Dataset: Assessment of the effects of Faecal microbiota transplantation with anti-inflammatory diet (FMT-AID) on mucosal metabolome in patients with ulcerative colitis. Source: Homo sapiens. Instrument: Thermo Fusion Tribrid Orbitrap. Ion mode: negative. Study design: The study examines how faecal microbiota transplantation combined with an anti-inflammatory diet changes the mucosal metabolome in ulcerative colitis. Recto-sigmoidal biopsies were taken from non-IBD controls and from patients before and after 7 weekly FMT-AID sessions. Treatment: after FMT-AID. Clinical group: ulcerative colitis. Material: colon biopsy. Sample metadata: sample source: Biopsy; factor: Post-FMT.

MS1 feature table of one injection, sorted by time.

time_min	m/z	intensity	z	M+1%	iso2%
4.21	158.9784	1.4e5	1	15	-
4.21	186.9035	1.3e5	-	-	-
4.21	146.9384	1.3e5	-	-	-
4.21	130.9440	1.2e5	-	-	-
4.21	99.9258	1.1e5	-	-	-
4.21	142.9137	1.0e5	-	-	-
4.21	242.9435	1.0e5	-	-	-
4.21	229.8742	7.7e4	-	-	-
4.21	266.0894	7.1e4	-	-	-
4.21	192.9287	6.9e4	-	-	-
4.21	565.1017	6.9e4	-	-	-
4.21	164.9569	6.8e4	-	-	-
4.21	241.8826	6.3e4	-	-	-
4.21	163.8972	6.0e4	-	-	-
4.21	275.8798	5.7e4	-	-	-
4.21	335.8913	5.2e4	-	-	-
4.21	258.9159	5.2e4	-	-	-
4.21	328.0612	4.6e4	-	-	-
4.21	143.9326	4.3e4	-	-	-
4.21	227.8943	4.3e4	-	-	-
4.21	360.9711	4.2e4	-	-	-
4.21	161.9354	4.2e4	-	-	-
4.21	352.8539	4.1e4	-	-	-
4.21	219.8453	4.1e4	-	-	-
4.21	353.8962	4.0e4	-	-	-
4.21	117.9190	3.8e4	-	-	-
4.21	628.0708	3.7e4	-	-	-
4.21	307.8906	3.6e4	-	-	-
4.21	355.2353	3.2e4	-	-	-
4.21	252.9164	3.2e4	-	-	-
4.21	316.9480	3.1e4	-	-	-
4.21	310.9312	3.1e4	-	-	-
4.21	283.9028	3.0e4	-	-	-
4.21	326.9034	2.8e4	-	-	-
4.21	363.0352	2.8e4	-	-	-
4.21	221.8423	2.8e4	-	-	-
4.21	177.9568	2.5e4	-	-	-
4.21	418.0970	2.4e4	-	-	-
4.21	291.8651	2.3e4	-	-	-
4.21	267.8480	2.3e4	-	-	-
4.21	260.9165	2.2e4	-	-	-
4.21	415.0276	2.2e4	-	-	-
4.21	202.0720	2.0e4	-	-	-
4.21	226.9180	2.0e4	-	-	-
4.21	275.9187	1.9e4	-	-	-
4.21	289.8855	1.9e4	-	-	-
4.21	130.9364	1.9e4	-	-	-
4.21	199.8993	1.8e4	-	-	-
4.21	328.9038	1.8e4	-	-	-
4.21	375.8781	1.8e4	-	-	-
4.21	204.9423	1.8e4	-	-	-
4.21	288.8575	1.7e4	-	-	-
4.21	420.8415	1.7e4	-	-	-
4.21	208.9344	1.6e4	-	-	-
4.21	238.8747	1.6e4	-	-	-
4.21	207.9185	1.6e4	-	-	-
4.21	233.9468	1.6e4	-	-	-
4.21	131.9442	1.6e4	-	-	-
4.21	290.8540	1.5e4	-	-	-
4.21	188.9328	1.4e4	-	-	-
4.21	356.8310	1.4e4	-	-	-
4.21	213.8797	1.4e4	-	-	-
4.21	378.9186	1.3e4	-	-	-
4.21	394.8908	1.2e4	-	-	-
4.21	178.8717	1.1e4	-	-	-
4.24	475.1322	2.5e5	-	-	-
4.24	320.0730	2.4e5	-	-	-
4.24	293.0547	1.6e5	-	-	-
4.24	315.0837	1.1e5	-	-	-
4.24	215.8683	5.9e4	-	-	-
4.24	231.0444	5.5e4	-	-	-
4.24	331.1624	4.9e4	-	-	-
4.24	137.0354	2.6e4	-	-	-
4.24	165.8942	2.1e4	-	-	-
4.24	365.8835	1.5e4	-	-	-
4.27	225.0613	2.5e5	-	-	-
4.27	102.9566	2.3e5	-	-	-
4.27	132.0299	2.1e5	-	-	-
4.27	145.0615	1.7e5	-	-	-
4.27	92.9278	1.4e5	-	-	-
4.27	140.0115	1.3e5	-	-	-
4.27	164.8357	1.0e5	-	-	-
4.27	179.0557	9.3e4	-	-	-
4.27	181.0715	8.5e4	-	-	-
4.27	104.9537	6.9e4	-	-	-
4.27	180.8993	6.4e4	-	-	-
4.27	170.8704	5.1e4	-	-	-
4.27	157.8718	3.8e4	-	-	-
4.27	214.0485	3.7e4	-	-	-
4.27	154.9279	3.6e4	-	-	-
4.27	238.9315	2.5e4	-	-	-
4.27	147.0296	2.1e4	-	-	-
4.27	209.0666	1.9e4	-	-	-
4.27	182.8964	1.7e4	-	-	-
4.27	116.0715	1.4e4	-	-	-
4.30	155.8738	1.1e5	-	-	-
4.30	128.9593	6.7e4	-	-	-
4.30	207.8365	5.1e4	-	-	-
4.30	217.8653	4.7e4	-	-	-
4.30	205.8393	4.5e4	-	-	-
4.30	197.8077	2.8e4	-	-	-
4.30	185.8451	2.4e4	-	-	-
4.30	136.9095	2.3e4	-	-	-
4.30	125.8729	2.2e4	-	-	-
4.30	358.0182	1.6e4	-	-	-
4.30	159.8691	1.3e4	-	-	-
4.33	365.1351	2.5e5	1	19	-
4.33	433.1225	4.1e4	-	-	-
4.33	134.8645	3.6e4	-	-	-
4.33	134.8657	2.4e4	-	-	-
4.36	486.2203	5.5e4	-	-	-
4.36	279.0983	4.4e4	-	-	-
4.39	377.9894	3.1e4	-	-	-
4.39	289.9440	1.5e4	-	-	-
4.39	147.0659	1.2e4	-	-	-
4.42	277.0860	1.9e5	-	-	-
4.42	310.0016	1.9e5	1	10	25
4.42	428.0673	1.7e5	-	-	-
4.42	300.0461	1.4e5	1	9	-
4.42	593.1465	1.4e5	-	-	-
4.42	294.0293	1.3e5	1	11	-
4.42	429.0760	7.6e4	-	-	-
4.42	147.0447	7.5e4	-	-	-
4.42	431.0754	6.9e4	-	-	-
4.42	351.0048	5.0e4	-	-	-
4.42	223.0720	4.7e4	-	-	-
4.42	278.0517	4.2e4	-	-	-
4.42	299.9728	3.8e4	-	-	-
4.42	368.0336	3.7e4	-	-	-
4.42	362.0168	3.7e4	-	-	-
4.42	542.0602	3.6e4	-	-	-
4.42	248.0327	3.3e4	-	-	-
4.42	265.0040	3.2e4	-	-	-
4.42	480.0291	2.9e4	-	-	-
4.42	497.0630	2.8e4	-	-	-
4.42	418.0386	2.6e4	-	-	-
4.42	433.0710	2.3e4	-	-	-
4.42	263.9965	1.9e4	-	-	-
4.42	360.9559	1.6e4	-	-	-
4.42	260.0593	1.4e4	-	-	-
4.45	245.1139	2.3e5	-	-	-
4.45	308.9938	1.9e5	1	9	-
4.45	354.9993	9.0e4	1	15	-
4.45	246.9939	8.5e4	-	-	-
4.45	249.0489	4.0e4	-	-	-
4.45	217.1191	4.0e4	-	-	-
4.45	267.0959	3.5e4	-	-	-
4.45	222.0300	2.7e4	-	-	-
4.45	358.9763	2.5e4	-	-	-
4.45	180.0662	2.4e4	-	-	-
4.45	376.9812	2.3e4	-	-	-
4.45	316.1510	2.3e4	-	-	-
4.45	298.9650	2.2e4	-	-	-
4.45	213.1242	2.0e4	-	-	-
4.45	313.9975	1.9e4	-	-	-
4.45	319.0150	1.9e4	-	-	-
4.45	536.2107	1.9e4	-	-	-
4.45	306.9985	1.2e4	-	-	-
4.47	351.0555	5.6e4	-	-	-
4.47	404.9818	3.2e4	-	-	-
4.47	422.9868	2.5e4	-	-	-
4.47	305.9769	1.6e4	-	-	-
4.47	176.0375	1.6e4	-	-	-
4.47	472.9691	1.3e4	-	-	-
4.50	418.1944	2.3e4	-	-	-
4.50	141.0191	1.2e4	-	-	-
4.53	274.0932	1.3e5	-	-	-
4.53	300.1815	6.2e4	-	-	-
4.53	376.1185	6.1e4	-	-	-
4.53	207.0511	2.8e4	-	-	-
4.53	314.1357	2.8e4	-	-	-
4.53	171.1026	1.3e4	-	-	-
4.53	99.0450	1.2e4	-	-	-
4.56	253.0830	1.1e5	-	-	-
4.56	531.1838	2.5e4	-	-	-
4.56	235.0723	2.1e4	-	-	-
4.59	437.5830	7.3e4	2	29	-
4.59	426.0700	1.8e4	-	-	-
4.59	233.1548	1.5e4	-	-	-
4.59	135.0450	1.4e4	-	-	-
4.59	230.0307	1.4e4	-	-	-
4.62	418.0138	7.1e4	-	-	-
4.62	405.0363	5.0e4	-	-	-
4.62	402.1999	2.3e4	-	-	-
4.62	498.1063	1.4e4	-	-	-
4.62	302.1183	1.2e4	-	-	-
4.65	366.1311	4.4e4	-	-	-
4.65	626.2439	4.0e4	-	-	-
4.65	301.1520	2.6e4	-	-	-
4.65	414.2727	2.4e4	-	-	-
4.65	126.0195	1.5e4	-	-	-
4.65	228.8462	1.2e4	-	-	-
4.65	219.0775	1.2e4	-	-	-
4.65	116.9306	1.2e4	-	-	-
4.65	165.0555	1.1e4	-	-	-
4.68	131.0349	1.9e5	-	-	-
4.68	201.1245	3.3e4	-	-	-
4.68	660.7607	3.1e4	-	-	-
4.68	445.5807	2.5e4	-	-	-
4.68	192.0336	2.2e4	-	-	-
4.68	280.8257	1.6e4	-	-	-
4.71	287.0888	7.8e4	-	-	-
4.71	190.0179	4.3e4	-	-	-
4.71	477.1733	4.0e4	-	-	-
4.71	241.0831	3.5e4	-	-	-
4.71	88.0039	3.4e4	-	-	-
4.71	120.0665	3.0e4	-	-	-
4.71	293.1147	1.8e4	-	-	-
4.71	255.0965	1.7e4	-	-	-
4.71	501.2323	1.7e4	-	-	-
4.71	519.0843	1.5e4	-	-	-
4.71	440.2884	1.3e4	-	-	-
4.71	436.1729	1.3e4	-	-	-
4.71	374.1574	1.2e4	-	-	-
4.73	187.1088	1.4e5	-	-	-
4.73	497.1025	6.3e4	-	-	-
4.73	296.1003	2.5e4	-	-	-
4.73	91.0052	2.0e4	-	-	-
4.73	326.1250	1.5e4	-	-	-
4.73	447.2104	1.3e4	-	-	-
4.73	170.0457	1.1e4	-	-	-
4.76	148.0614	2.2e5	-	-	-
4.76	142.9138	5.6e4	-	-	-
4.76	262.0394	5.2e4	-	-	-
4.76	194.0670	4.5e4	-	-	-
4.76	244.0287	3.6e4	-	-	-
4.76	447.1928	2.8e4	-	-	-
4.76	178.8804	2.4e4	-	-	-
4.76	489.2322	2.2e4	-	-	-
4.76	328.1518	1.8e4	-	-	-
4.76	328.0456	1.7e4	-	-	-
4.76	338.0999	1.5e4	-	-	-
4.76	185.8454	1.3e4	-	-	-
4.76	89.0259	1.3e4	-	-	-
4.79	809.3821	3.8e4	-	-	-
4.79	231.1352	3.0e4	-	-	-
4.79	183.8483	1.9e4	-	-	-
4.79	112.0403	1.6e4	-	-	-
4.79	314.1727	1.4e4	-	-	-
4.79	180.8785	1.2e4	-	-	-
4.79	218.8173	1.1e4	-	-	-
4.82	158.0823	2.2e5	-	-	-
4.82	667.0933	5.2e4	1	25	-
4.82	176.8749	3.0e4	-	-	-
4.82	278.8287	2.3e4	-	-	-
4.82	321.0497	1.5e4	-	-	-
4.82	279.1354	1.4e4	-	-	-
4.82	372.1435	1.3e4	-	-	-
4.82	242.8520	1.2e4	-	-	-
4.85	225.0883	1.3e5	1	10	-
4.85	474.2149	2.2e4	-	-	-
4.85	105.0193	1.3e4	-	-	-
4.85	293.0760	1.3e4	-	-	-
4.88	259.1303	5.1e4	-	-	-
4.88	279.0626	3.1e4	-	-	-
4.88	221.0934	2.1e4	-	-	-
4.88	663.1310	2.0e4	-	-	-
4.88	104.9280	1.2e4	-	-	-
4.91	595.1434	1.9e5	1	22	-
4.91	303.0603	1.6e5	1	12	-
4.91	267.0739	6.3e4	-	-	-
4.91	531.3160	5.6e4	1	20	-
4.91	331.0917	4.2e4	-	-	-
4.91	371.0479	2.8e4	-	-	-
4.91	187.0613	2.0e4	-	-	-
4.91	297.0732	1.7e4	-	-	-
4.91	379.0458	1.7e4	-	-	-
4.91	334.1414	1.5e4	-	-	-
4.91	236.8863	1.3e4	-	-	-
4.91	261.0520	1.2e4	-	-	-
4.94	300.1822	4.6e4	-	-	-
4.94	379.9956	3.1e4	-	-	-
4.94	245.1146	3.1e4	-	-	-
4.94	651.3012	1.7e4	-	-	-
4.94	481.1078	1.6e4	-	-	-
4.94	219.0777	1.3e4	-	-	-
4.94	365.0308	1.1e4	-	-	-
4.94	138.9875	1.1e4	-	-	-
4.97	345.1786	7.4e4	-	-	-
4.97	513.3416	5.7e4	-	-	-
4.97	236.0792	5.0e4	-	-	-
4.99	611.1380	1.1e5	1	28	-
4.99	186.9037	7.0e4	-	-	-
4.99	156.0666	2.2e4	-	-	-
4.99	381.0041	2.0e4	-	-	-
4.99	187.8610	1.3e4	-	-	-
5.02	277.1198	6.2e4	-	-	-
5.02	404.0161	5.1e4	-	-	-
5.02	400.0035	4.8e4	-	-	-
5.02	241.8827	3.8e4	-	-	-
5.02	473.2375	2.9e4	-	-	-
5.02	449.1801	2.6e4	-	-	-
5.05	286.0912	2.0e5	-	-	-
5.08	387.2256	2.5e4	-	-	-
5.08	207.0875	2.3e4	-	-	-
5.08	142.9532	1.5e4	-	-	-
5.11	344.0406	1.3e5	1	12	-
5.11	204.1241	6.8e4	-	-	-
5.11	234.0634	4.8e4	-	-	-
5.11	197.9024	4.0e4	-	-	-
5.11	602.3530	1.7e4	-	-	-
5.11	244.1305	1.5e4	-	-	-
5.11	306.0770	1.3e4	-	-	-
5.11	366.0226	1.3e4	-	-	-
5.14	206.0459	2.4e5	-	-	-
5.14	146.9233	3.1e4	-	-	-
5.14	160.0403	2.2e4	-	-	-
5.14	157.8722	1.7e4	-	-	-
5.14	309.8704	1.5e4	-	-	-
5.17	184.0614	2.2e4	-	-	-
5.17	729.3914	2.0e4	-	-	-
5.17	371.1940	1.6e4	-	-	-
5.20	251.1039	6.4e4	-	-	-
5.20	727.4011	4.5e4	-	-	-
5.20	217.8656	3.0e4	-	-	-
5.20	657.3227	3.0e4	-	-	-
5.20	588.0762	2.6e4	-	-	-
5.20	288.1568	1.9e4	-	-	-
5.20	779.3598	1.8e4	-	-	-
5.20	222.9500	1.5e4	-	-	-
5.20	170.8708	1.3e4	-	-	-
5.23	257.8194	7.3e4	-	-	-
5.23	255.8224	6.3e4	-	-	-
5.23	197.8079	6.1e4	-	-	-
5.23	483.2193	6.0e4	-	-	-
5.23	195.8108	5.3e4	-	-	-
5.23	219.8455	4.3e4	-	-	-
5.23	160.8420	3.7e4	-	-	-
5.23	449.5888	3.4e4	-	-	-
5.23	337.0448	3.4e4	-	-	-
5.23	205.8397	3.1e4	-	-	-
5.23	199.8050	2.8e4	-	-	-
5.23	207.8368	2.7e4	-	-	-
5.23	197.0585	2.4e4	-	-	-
5.23	476.0941	1.9e4	-	-	-
5.23	513.1971	1.6e4	-	-	-
5.23	317.8308	1.6e4	-	-	-
5.23	125.8731	1.5e4	-	-	-
5.23	157.8723	1.2e4	-	-	-
5.23	169.0869	1.1e4	-	-	-
5.25	146.9232	3.5e4	-	-	-
5.25	640.1038	2.6e4	-	-	-
5.25	259.8165	2.2e4	-	-	-
5.25	456.1927	1.5e4	-	-	-
5.25	420.8417	1.3e4	-	-	-
5.25	89.0258	1.2e4	-	-	-
5.28	475.1511	3.6e4	-	-	-
5.28	221.8426	3.1e4	-	-	-
5.28	189.0768	2.4e4	-	-	-
5.28	222.9501	1.6e4	-	-	-
5.28	365.8840	1.5e4	-	-	-
5.28	154.0508	1.5e4	-	-	-
5.28	322.1411	1.3e4	-	-	-
5.28	583.2740	1.2e4	-	-	-
5.28	122.8941	1.1e4	-	-	-
5.31	225.8974	1.0e5	-	-	-
5.31	257.9139	2.5e4	-	-	-
5.31	744.4275	2.2e4	-	-	-
5.31	142.9961	2.0e4	-	-	-
5.31	619.2492	1.9e4	-	-	-
5.31	335.1366	1.5e4	-	-	-
5.31	94.9250	1.2e4	-	-	-
5.34	221.0932	1.2e5	1	12	-
5.34	369.1340	5.8e4	-	-	-
5.34	306.1382	3.6e4	-	-	-
5.34	143.9327	3.4e4	-	-	-
5.34	289.0809	1.9e4	-	-	-
5.34	373.1734	1.2e4	-	-	-
5.34	327.8596	1.2e4	-	-	-
5.37	352.1438	6.1e4	-	-	-
5.37	342.1150	5.0e4	-	-	-
5.37	149.0276	4.8e4	-	-	-
5.37	344.1119	3.2e4	-	-	-
5.37	371.1311	2.2e4	-	-	-
5.37	354.1408	1.8e4	-	-	-
5.37	423.0025	1.1e4	-	-	-
5.40	185.0431	2.4e5	-	-	-
5.40	199.9782	1.7e5	-	-	-
5.40	202.0333	5.7e4	-	-	-
5.40	176.0386	5.1e4	-	-	-
5.40	261.9784	5.1e4	-	-	-
5.40	175.0143	3.9e4	-	-	-
5.40	216.9808	1.9e4	-	-	-
5.43	316.1518	5.7e4	-	-	-
5.43	229.1558	3.8e4	-	-	-
5.43	245.1145	2.9e4	-	-	-
5.46	339.0579	1.7e5	1	13	-
5.46	374.1405	7.0e4	-	-	-
5.46	333.0411	6.0e4	-	-	-
5.46	349.0137	4.2e4	-	-	-
5.46	329.0292	3.6e4	-	-	-
5.46	151.0400	3.5e4	-	-	-
5.46	612.3485	3.0e4	-	-	-
5.46	284.0602	3.0e4	-	-	-
5.46	461.9990	2.9e4	-	-	-
5.46	443.9937	2.5e4	-	-	-
5.46	434.0952	2.3e4	-	-	-
5.46	317.0633	2.3e4	-	-	-
5.46	75.0086	2.2e4	-	-	-
5.46	235.1090	2.2e4	-	-	-
